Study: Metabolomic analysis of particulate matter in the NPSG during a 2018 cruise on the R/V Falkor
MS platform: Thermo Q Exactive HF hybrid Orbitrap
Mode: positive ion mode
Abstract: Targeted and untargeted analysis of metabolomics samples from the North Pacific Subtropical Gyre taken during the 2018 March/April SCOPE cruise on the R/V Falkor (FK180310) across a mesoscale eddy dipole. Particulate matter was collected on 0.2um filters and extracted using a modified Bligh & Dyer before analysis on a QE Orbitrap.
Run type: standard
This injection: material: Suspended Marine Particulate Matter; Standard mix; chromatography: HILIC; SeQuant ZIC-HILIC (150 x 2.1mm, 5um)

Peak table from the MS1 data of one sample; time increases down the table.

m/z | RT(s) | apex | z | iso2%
126.091 | 115 | 5.0e4 | - | -
83.050 | 115 | 4.8e4 | - | -
362.181 | 115 | 4.6e4 | - | -
204.066 | 116 | 9.9e4 | - | -
147.117 | 116 | 5.9e4 | - | -
259.117 | 117 | 1.4e5 | - | -
69.034 | 117 | 6.5e4 | - | -
311.185 | 117 | 5.3e4 | - | -
336.165 | 118 | 1.2e5 | - | -
143.107 | 118 | 6.5e4 | - | -
277.097 | 118 | 5.7e4 | - | -
450.270 | 118 | 5.1e4 | - | -
235.093 | 118 | 1.6e5 | - | -
350.145 | 118 | 5.1e4 | - | -
226.180 | 119 | 1.1e5 | - | -
192.160 | 119 | 7.0e4 | - | -
297.094 | 119 | 5.9e4 | - | -
96.089 | 119 | 5.8e4 | - | -
179.143 | 119 | 5.0e4 | - | -
119.071 | 120 | 1.4e5 | - | -
280.175 | 120 | 1.1e5 | - | -
350.181 | 120 | 8.3e4 | - | -
257.100 | 120 | 6.9e4 | - | -
296.170 | 120 | 6.2e4 | - | -
244.191 | 120 | 6.0e4 | - | -
108.056 | 120 | 5.8e4 | - | -
214.144 | 120 | 5.4e4 | - | -
311.103 | 121 | 1.2e5 | - | -
83.086 | 121 | 4.1e4 | - | -
140.107 | 121 | 4.0e4 | - | -
87.092 | 122 | 8.0e4 | - | -
142.123 | 122 | 7.4e4 | - | -
360.201 | 122 | 5.9e4 | - | -
196.133 | 122 | 5.8e4 | - | -
112.087 | 122 | 5.6e4 | - | -
424.254 | 122 | 5.4e4 | - | -
354.940 | 122 | 4.7e4 | - | -
122.105 | 122 | 4.6e4 | - | -
207.138 | 122 | 4.4e4 | - | -
327.180 | 122 | 4.3e4 | - | -
